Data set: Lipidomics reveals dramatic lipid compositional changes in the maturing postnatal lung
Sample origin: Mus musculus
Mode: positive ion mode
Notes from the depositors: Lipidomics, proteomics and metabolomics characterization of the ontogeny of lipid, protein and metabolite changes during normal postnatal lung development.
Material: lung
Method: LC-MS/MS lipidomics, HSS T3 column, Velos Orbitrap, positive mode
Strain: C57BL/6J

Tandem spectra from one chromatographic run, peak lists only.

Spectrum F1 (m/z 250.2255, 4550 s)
Product m/z | I
138.095 | 100
193.171 | 54
178.102 | 49
179.111 | 36
153.079 | 28
190.095 | 28
140.185 | 22
232.108 | 17
233.126 | 9
191.140 | 4
192.224 | 4
139.122 | 3
208.107 | 3
152.089 | 3
204.179 | 2
193.967 | 2
217.187 | 2
113.118 | 1
149.130 | 1
166.988 | 1
133.113 | 1

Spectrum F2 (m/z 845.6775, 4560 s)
Product m/z | I
183.990 | 100
827.712 | 16
184.988 | 14
828.727 | 13
600.565 | 5
524.481 | 4
548.546 | 4
786.909 | 3
704.787 | 3
809.789 | 2
589.532 | 2
786.066 | 2
550.547 | 2
574.501 | 2
185.852 | 1
599.525 | 1
549.575 | 1
478.328 | 1
660.932 | 1
628.730 | 1
787.805 | 1
183.235 | 1
581.497 | 1
810.812 | 1
735.754 | 1
700.123 | 1
695.318 | 1
756.871 | 1
715.785 | 1

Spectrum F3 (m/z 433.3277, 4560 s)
Product m/z | I
98.984 | 100
149.022 | 36
210.949 | 30
208.952 | 21
320.917 | 6
433.332 | 5
100.112 | 3
322.912 | 3
212.945 | 2
95.087 | 2
329.356 | 2
110.859 | 2
277.052 | 2
255.793 | 1
387.182 | 1
431.290 | 1
121.100 | 1
116.944 | 1
366.197 | 1

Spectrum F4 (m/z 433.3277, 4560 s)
Product m/z | I
275.044 | 100
289.059 | 99
320.923 | 69
141.049 | 65
127.064 | 62
322.901 | 50
293.166 | 35
85.108 | 34
415.272 | 31
307.229 | 26
149.010 | 22
416.235 | 22
373.308 | 11
318.937 | 11
210.952 | 7
239.241 | 6
323.792 | 6
397.208 | 5
208.916 | 5
374.933 | 5
375.984 | 5
358.233 | 4
424.776 | 4
345.275 | 3
322.001 | 3
371.406 | 3
166.979 | 3
388.346 | 2
231.195 | 2
83.113 | 2
315.221 | 2
391.333 | 2
237.146 | 2
359.126 | 2
390.347 | 2
347.394 | 2

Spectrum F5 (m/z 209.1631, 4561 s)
Product m/z | I
152.034 | 100
191.071 | 88
192.024 | 25
149.044 | 21
151.105 | 14
167.022 | 13
163.142 | 8
135.029 | 5
124.995 | 5
109.131 | 5
121.069 | 4
153.084 | 4
124.122 | 4
166.093 | 4
123.065 | 3
127.030 | 3
192.954 | 3
180.211 | 2
140.127 | 2
113.108 | 2
139.088 | 2
111.109 | 2
117.096 | 2
137.112 | 2
174.121 | 2
95.084 | 2
145.008 | 2
165.161 | 1
81.111 | 1
107.097 | 1

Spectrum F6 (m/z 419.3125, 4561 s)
Product m/z | I
149.022 | 100
360.838 | 23
419.314 | 20
100.112 | 17
361.014 | 11
101.115 | 7
123.079 | 6
152.091 | 5
392.957 | 4
176.822 | 4
156.981 | 4
102.079 | 4
122.096 | 4
210.179 | 4
118.927 | 4
92.952 | 4
136.060 | 4

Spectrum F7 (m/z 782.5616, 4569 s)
Product m/z | I
184.018 | 100
723.615 | 41
641.671 | 20
724.628 | 19
509.603 | 6
764.551 | 6
599.570 | 5
537.549 | 5
523.592 | 4
765.613 | 3
392.384 | 2
627.650 | 2
495.512 | 2
526.460 | 2
739.517 | 2
364.311 | 2
391.292 | 1
524.785 | 1
747.764 | 1
577.635 | 1

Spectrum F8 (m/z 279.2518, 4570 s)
Product m/z | I
164.142 | 100
279.255 | 87
124.111 | 85
236.211 | 78
222.195 | 56
207.184 | 56
150.127 | 43
138.127 | 43
139.122 | 30
153.138 | 23
262.227 | 20
179.153 | 14
98.096 | 11
165.137 | 10
110.096 | 8
178.158 | 8
221.200 | 8
141.138 | 7
167.153 | 7
190.158 | 6
149.022 | 6
113.107 | 6
127.122 | 6
196.180 | 5
193.169 | 4
125.107 | 3
219.185 | 2
219.145 | 2
205.169 | 2
261.217 | 2
182.164 | 2
204.174 | 1
151.123 | 1
122.096 | 1
135.116 | 1
163.121 | 1

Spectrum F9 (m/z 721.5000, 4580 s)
Product m/z | I
184.124 | 100
703.629 | 52
661.546 | 21
537.445 | 16
685.791 | 14
185.070 | 12
580.636 | 11
597.619 | 11
704.531 | 11
663.644 | 10
497.084 | 8
664.803 | 8
483.539 | 8
551.762 | 8
520.358 | 7
622.494 | 6
465.385 | 6
482.393 | 5
603.609 | 5
315.240 | 5
675.804 | 5
591.543 | 4
384.023 | 4
401.283 | 4
492.434 | 4
649.795 | 4
647.509 | 4
659.070 | 3
645.377 | 3
545.434 | 3
646.576 | 3
579.309 | 3
569.470 | 3
355.282 | 3
678.579 | 3
336.346 | 3

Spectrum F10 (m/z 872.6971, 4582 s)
Product m/z | I
855.796 | 100
599.528 | 50
575.519 | 48
551.522 | 32
184.021 | 22
573.567 | 15
577.556 | 11
601.536 | 9
837.746 | 8
854.986 | 7
185.072 | 5
549.510 | 4
210.135 | 3
627.658 | 3
313.254 | 3
523.500 | 3
552.586 | 2
687.856 | 2
856.988 | 2
757.804 | 2
576.263 | 2
731.576 | 2
854.012 | 2
287.350 | 2
598.644 | 2
185.968 | 2
743.727 | 1
319.288 | 1
626.927 | 1
571.621 | 1
829.722 | 1
603.593 | 1

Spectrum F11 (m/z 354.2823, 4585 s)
Product m/z | I
103.058 | 100
175.029 | 64
337.197 | 31
336.314 | 7
294.173 | 1
266.986 | 1

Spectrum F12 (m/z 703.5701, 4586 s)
Product m/z | I
184.013 | 100
685.531 | 21
364.359 | 12
365.290 | 11
686.661 | 5
340.262 | 4
643.544 | 3
339.240 | 2
645.472 | 1
185.029 | 1
642.410 | 1
644.662 | 1

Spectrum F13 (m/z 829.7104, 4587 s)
Product m/z | I
183.955 | 100
811.761 | 33
770.623 | 9
688.723 | 5
769.921 | 4
812.625 | 2
771.581 | 2
184.954 | 2
793.596 | 2
605.562 | 1
225.061 | 1
785.769 | 1
547.607 | 1
601.471 | 1
573.655 | 1
560.148 | 1
370.306 | 1

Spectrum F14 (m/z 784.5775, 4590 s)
Product m/z | I
184.001 | 100
725.627 | 19
766.608 | 18
726.641 | 12
767.548 | 8
749.655 | 7
643.633 | 7
185.024 | 5
724.612 | 3
483.305 | 3
708.387 | 3
741.552 | 2
754.779 | 2
567.631 | 2
731.310 | 2
511.670 | 2
660.784 | 2
577.599 | 2
672.534 | 2
621.753 | 2
525.497 | 2
421.327 | 2
186.132 | 1
439.491 | 1
680.738 | 1
705.984 | 1
579.689 | 1
364.296 | 1
454.313 | 1
420.272 | 1
566.640 | 1
266.315 | 1
688.720 | 1
616.560 | 1
520.287 | 1
695.757 | 1

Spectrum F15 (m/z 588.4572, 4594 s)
Product m/z | I
570.470 | 100
142.097 | 40
571.388 | 38
530.302 | 32
529.183 | 17
528.448 | 15
545.467 | 15
580.073 | 14
512.275 | 14
569.828 | 11
553.466 | 11
489.405 | 10
305.118 | 10
213.224 | 9
177.140 | 9
128.085 | 8
268.288 | 8
552.409 | 8
350.097 | 8
464.395 | 8
454.325 | 7
471.296 | 7
291.243 | 7
472.488 | 6
369.323 | 6
542.211 | 6
514.289 | 6
266.212 | 6
267.015 | 6
535.173 | 6
262.041 | 6
169.020 | 6
583.947 | 6
396.428 | 6
170.118 | 6
461.319 | 5

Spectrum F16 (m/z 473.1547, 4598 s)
Product m/z | I
195.035 | 100
237.081 | 35
116.967 | 18
417.216 | 14
361.154 | 9
103.075 | 6
100.112 | 3
134.977 | 3
167.153 | 2
308.071 | 2
243.114 | 1
442.865 | 1
109.100 | 1
396.110 | 1
144.863 | 1
116.047 | 1
132.068 | 1
347.695 | 1
256.905 | 1

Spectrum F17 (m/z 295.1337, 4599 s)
Product m/z | I
277.187 | 100
237.067 | 62
223.252 | 32
238.209 | 29
235.067 | 20
222.174 | 18
278.158 | 18
236.276 | 12
253.197 | 12
249.201 | 11
252.172 | 11
259.154 | 10
251.230 | 10
123.154 | 7
183.159 | 7
217.169 | 7
179.220 | 6
182.087 | 6
212.119 | 5
139.086 | 5
180.168 | 4
195.134 | 4
221.194 | 4
140.114 | 4
141.145 | 4
239.107 | 4
209.191 | 4
241.239 | 4
159.175 | 4
207.151 | 3
250.125 | 3
154.197 | 3
163.166 | 3
198.160 | 3
157.099 | 3
211.228 | 3

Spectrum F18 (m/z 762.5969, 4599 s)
Product m/z | I
663.463 | 100
184.028 | 99
185.011 | 11
607.449 | 10
744.677 | 9
621.613 | 4
186.027 | 4
745.688 | 3
664.490 | 2
719.584 | 2
385.300 | 2
478.247 | 2
704.540 | 2
505.379 | 2
545.513 | 1
577.661 | 1
608.532 | 1
616.461 | 1
378.338 | 1
467.433 | 1

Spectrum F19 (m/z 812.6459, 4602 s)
Product m/z | I
184.004 | 100
794.694 | 24
184.986 | 15
671.685 | 15
753.552 | 8
627.675 | 8
754.653 | 5
538.564 | 4
795.586 | 3
186.169 | 3
769.566 | 3
629.592 | 3
467.562 | 2
776.734 | 2
567.411 | 2
752.621 | 2
551.544 | 2
511.660 | 2
618.952 | 1
728.750 | 1
614.258 | 1
539.735 | 1
770.756 | 1
553.608 | 1

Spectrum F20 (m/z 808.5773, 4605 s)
Product m/z | I
184.014 | 100
750.628 | 42
749.573 | 41
667.650 | 12
790.765 | 11
625.599 | 8
748.963 | 8
684.785 | 6
535.491 | 6
392.380 | 5
509.509 | 4
791.594 | 4
773.705 | 4
537.477 | 4
185.036 | 4
799.370 | 3
626.532 | 3
772.750 | 3
549.571 | 3
563.551 | 3
790.107 | 2
776.710 | 2
522.369 | 2
685.823 | 2
411.305 | 2
523.562 | 2
734.681 | 2
665.281 | 2
391.670 | 2
478.428 | 1
455.505 | 1
538.630 | 1
766.016 | 1
381.186 | 1
653.833 | 1
747.857 | 1

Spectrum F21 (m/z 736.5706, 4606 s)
Product m/z | I
184.072 | 100
185.076 | 26
186.076 | 11
736.563 | 3
124.999 | 1

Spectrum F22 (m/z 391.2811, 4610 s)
Product m/z | I
279.139 | 100
149.010 | 82
113.129 | 31
261.073 | 21
167.006 | 15
373.278 | 10
374.208 | 7
259.952 | 3
333.295 | 2
289.291 | 2
345.315 | 2
319.340 | 2
294.229 | 2
334.311 | 1
363.404 | 1
280.197 | 1
331.395 | 1
307.275 | 1
348.407 | 1
313.283 | 1
332.175 | 1

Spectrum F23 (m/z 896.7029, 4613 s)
Product m/z | I
879.847 | 100
551.500 | 93
623.508 | 34
184.002 | 30
599.552 | 29
575.511 | 28
878.676 | 15
549.551 | 10
597.585 | 10
577.540 | 8
601.603 | 7
861.774 | 6
313.345 | 5
625.516 | 5
311.260 | 5
651.592 | 4
838.588 | 3
837.867 | 3
700.671 | 3
603.672 | 3
615.799 | 2
269.267 | 2
293.262 | 2
880.761 | 2
702.631 | 2
547.501 | 2
184.860 | 2
820.786 | 2
565.568 | 2
836.558 | 2
600.862 | 2
608.580 | 2
528.205 | 1
532.329 | 1
781.770 | 1
626.610 | 1

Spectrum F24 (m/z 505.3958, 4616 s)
Product m/z | I
487.474 | 100
488.345 | 76
505.394 | 64
445.382 | 37
486.827 | 25
447.271 | 20
388.230 | 14
449.086 | 13
393.279 | 13
469.482 | 13
386.936 | 12
417.462 | 12
470.844 | 11
446.374 | 10
489.344 | 10
406.318 | 9
280.968 | 9
419.284 | 8
496.898 | 8
174.136 | 8
193.022 | 8
430.186 | 7
311.171 | 7
364.269 | 7
459.457 | 7
227.174 | 7
276.125 | 7
451.319 | 7
361.230 | 6
383.338 | 6
197.077 | 6
411.278 | 6
395.143 | 6
425.421 | 5
283.071 | 5
356.136 | 5

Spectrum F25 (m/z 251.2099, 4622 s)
Product m/z | I
154.090 | 100
233.198 | 55
191.203 | 42
194.088 | 35
234.139 | 27
179.113 | 27
139.088 | 24
193.115 | 20
138.083 | 18
124.074 | 17
180.128 | 13
215.161 | 12
209.156 | 12
194.997 | 9
123.015 | 8
178.094 | 7
177.223 | 6
153.163 | 6
175.061 | 5
140.182 | 4
152.095 | 4
205.169 | 4
151.167 | 4
223.159 | 3
136.133 | 3
176.160 | 2
110.080 | 2
125.112 | 2
155.072 | 2
166.136 | 2
207.244 | 2
210.072 | 2
141.180 | 2
164.121 | 1
165.108 | 1
113.058 | 1

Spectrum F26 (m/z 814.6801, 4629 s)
Product m/z | I
183.991 | 100
796.628 | 24
184.971 | 11
673.464 | 8
797.694 | 4
629.522 | 4
771.441 | 3
755.595 | 2
754.740 | 2
729.744 | 1
674.592 | 1

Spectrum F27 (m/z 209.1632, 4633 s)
Product m/z | I
152.057 | 100
191.103 | 88
192.105 | 38
149.093 | 15
167.018 | 8
111.129 | 8
163.183 | 7
135.087 | 6
172.972 | 6
153.089 | 5
181.130 | 3
121.138 | 3
165.984 | 3
126.135 | 2
140.175 | 2
137.157 | 2
149.996 | 2
109.125 | 2
123.013 | 2
138.122 | 2
136.123 | 2
113.082 | 2
168.106 | 1
98.132 | 1
110.076 | 1
145.108 | 1
154.139 | 1
125.020 | 1
112.121 | 1

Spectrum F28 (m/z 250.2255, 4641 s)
Product m/z | I
138.052 | 100
178.077 | 74
193.174 | 62
190.068 | 46
179.108 | 39
140.179 | 26
153.065 | 25
233.149 | 16
232.169 | 13
208.152 | 5
191.005 | 4
192.128 | 4
138.967 | 3
152.189 | 2
222.246 | 2
206.207 | 2
165.128 | 2
124.146 | 1
153.890 | 1
99.085 | 1
164.008 | 1
217.169 | 1
123.062 | 1
163.087 | 1

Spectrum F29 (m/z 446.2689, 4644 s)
Product m/z | I
430.061 | 100
429.286 | 77
428.410 | 62
388.235 | 13
430.976 | 13
411.383 | 12
386.312 | 11
404.315 | 10
329.268 | 10
371.395 | 8
368.392 | 7
383.296 | 7
369.332 | 6
128.090 | 6
243.228 | 6
139.120 | 5
389.870 | 5
311.254 | 5
237.124 | 4
415.891 | 4
219.219 | 4
385.333 | 3
163.211 | 3
97.072 | 3
109.012 | 3
347.372 | 3
290.334 | 3
256.233 | 3
405.438 | 3
403.425 | 3
285.190 | 3
289.212 | 3
373.233 | 3
181.108 | 3
309.304 | 3
342.319 | 3

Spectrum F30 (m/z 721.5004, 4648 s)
Product m/z | I
184.076 | 100
703.495 | 80
663.152 | 33
537.567 | 22
661.453 | 19
597.554 | 16
704.550 | 14
551.597 | 13
497.457 | 12
184.981 | 11
591.385 | 11
547.528 | 10
552.519 | 9
465.270 | 9
483.449 | 8
493.960 | 8
443.330 | 8
469.429 | 7
608.643 | 6
503.796 | 6
295.168 | 5
624.966 | 5
665.556 | 5
620.574 | 5
439.298 | 5
540.259 | 4
485.318 | 4
411.306 | 4
181.056 | 4
663.923 | 4
388.981 | 4
629.305 | 4
511.514 | 4
628.470 | 4
297.216 | 4
672.453 | 4

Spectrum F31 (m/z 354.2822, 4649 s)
Product m/z | I
103.026 | 100
175.044 | 60
337.205 | 32
336.243 | 7
118.996 | 1
294.131 | 1
267.018 | 1

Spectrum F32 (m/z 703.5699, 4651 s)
Product m/z | I
183.980 | 100
685.576 | 27
364.177 | 10
365.231 | 9
686.522 | 5
339.311 | 4
340.271 | 3
668.501 | 2
645.428 | 2
184.866 | 1
606.480 | 1
391.359 | 1

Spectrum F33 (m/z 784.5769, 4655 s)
Product m/z | I
184.017 | 100
725.607 | 32
726.622 | 14
766.838 | 12
601.618 | 7
766.170 | 6
185.058 | 5
724.608 | 5
767.754 | 4
511.490 | 4
603.163 | 4
643.645 | 4
483.461 | 4
528.338 | 3
776.136 | 2
639.241 | 2
753.077 | 2
647.568 | 2
441.262 | 2
498.373 | 2
186.090 | 1
641.651 | 1
606.532 | 1
419.372 | 1
711.563 | 1
520.209 | 1
708.611 | 1
670.759 | 1
750.584 | 1
749.611 | 1
751.524 | 1
439.314 | 1
509.585 | 1
709.291 | 1
654.318 | 1
515.611 | 1

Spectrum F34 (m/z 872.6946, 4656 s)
Product m/z | I
855.784 | 100
575.531 | 45
599.533 | 43
551.529 | 32
184.028 | 30
573.570 | 12
577.574 | 11
854.766 | 11
837.797 | 9
601.576 | 8
210.185 | 6
549.512 | 3
687.744 | 3
185.098 | 3
627.602 | 3
856.895 | 2
523.544 | 2
552.595 | 2
731.876 | 2
313.383 | 2
598.882 | 2
269.203 | 2
186.017 | 2
742.670 | 2
796.843 | 1
810.281 | 1
261.186 | 1
840.672 | 1
813.590 | 1
589.814 | 1
287.318 | 1
726.812 | 1
461.310 | 1
553.590 | 1
760.882 | 1
576.255 | 1

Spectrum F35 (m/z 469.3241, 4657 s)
Product m/z | I
451.268 | 100
329.204 | 38
452.322 | 32
409.284 | 18
433.430 | 18
411.201 | 15
410.387 | 15
427.282 | 10
423.094 | 8
330.180 | 8
394.389 | 7
156.126 | 7
283.296 | 6
352.330 | 6
279.342 | 6
426.286 | 6
233.098 | 6
223.198 | 6
369.313 | 5
453.290 | 5
251.206 | 5
281.067 | 5
315.160 | 5
360.199 | 5
103.071 | 4
405.367 | 4
461.019 | 4
241.219 | 4
421.342 | 4
383.214 | 4
351.248 | 4
381.321 | 4
424.241 | 4
171.176 | 4
396.241 | 4
353.349 | 4

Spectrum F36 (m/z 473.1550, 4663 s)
Product m/z | I
195.035 | 100
237.081 | 33
116.967 | 25
417.216 | 14
361.154 | 13
103.075 | 9
100.111 | 3
134.978 | 2
305.092 | 2
374.441 | 2
387.675 | 2
133.898 | 2
279.203 | 2
134.079 | 2
193.117 | 2
115.863 | 1

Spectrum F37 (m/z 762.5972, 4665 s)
Product m/z | I
183.981 | 100
663.455 | 81
185.046 | 13
744.660 | 12
607.373 | 10
621.554 | 8
745.585 | 6
186.038 | 5
378.251 | 4
704.570 | 4
719.441 | 3
664.818 | 2
702.401 | 2
726.640 | 2
524.435 | 2
496.331 | 2
703.484 | 2
720.377 | 1
281.044 | 1
385.223 | 1
506.335 | 1
687.496 | 1

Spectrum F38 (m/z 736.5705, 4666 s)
Product m/z | I
184.072 | 100
185.076 | 24
186.076 | 11
124.999 | 2

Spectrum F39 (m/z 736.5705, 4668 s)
Product m/z | I
183.951 | 100
184.979 | 31
718.589 | 19
185.924 | 16
519.344 | 14
439.468 | 9
547.563 | 7
663.502 | 6
719.622 | 6
491.450 | 6
701.640 | 4
678.512 | 4
676.448 | 4
552.561 | 4
496.323 | 3
700.706 | 3
664.716 | 2
498.219 | 2
674.727 | 2
497.404 | 2
694.448 | 2
702.252 | 2
530.303 | 2
480.476 | 2
512.394 | 2
595.440 | 2
539.693 | 2
564.356 | 2
551.502 | 1
600.698 | 1
387.347 | 1
532.500 | 1
646.178 | 1
721.348 | 1
364.129 | 1
467.344 | 1

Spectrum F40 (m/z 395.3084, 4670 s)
Product m/z | I
377.275 | 100
335.085 | 26
378.299 | 18
359.266 | 15
367.331 | 10
337.159 | 9
293.248 | 9
331.191 | 8
351.325 | 7
221.118 | 7
193.054 | 7
323.222 | 5
318.013 | 5
235.112 | 5
352.890 | 5
283.167 | 5
211.185 | 5
253.167 | 4
338.314 | 4
123.019 | 4
299.168 | 4
151.073 | 4
100.103 | 4
265.192 | 4
349.118 | 3
291.214 | 3
362.238 | 3
318.963 | 3
223.051 | 3
137.048 | 3
267.195 | 3
203.101 | 3
333.326 | 3
207.112 | 3
167.033 | 3
109.003 | 3
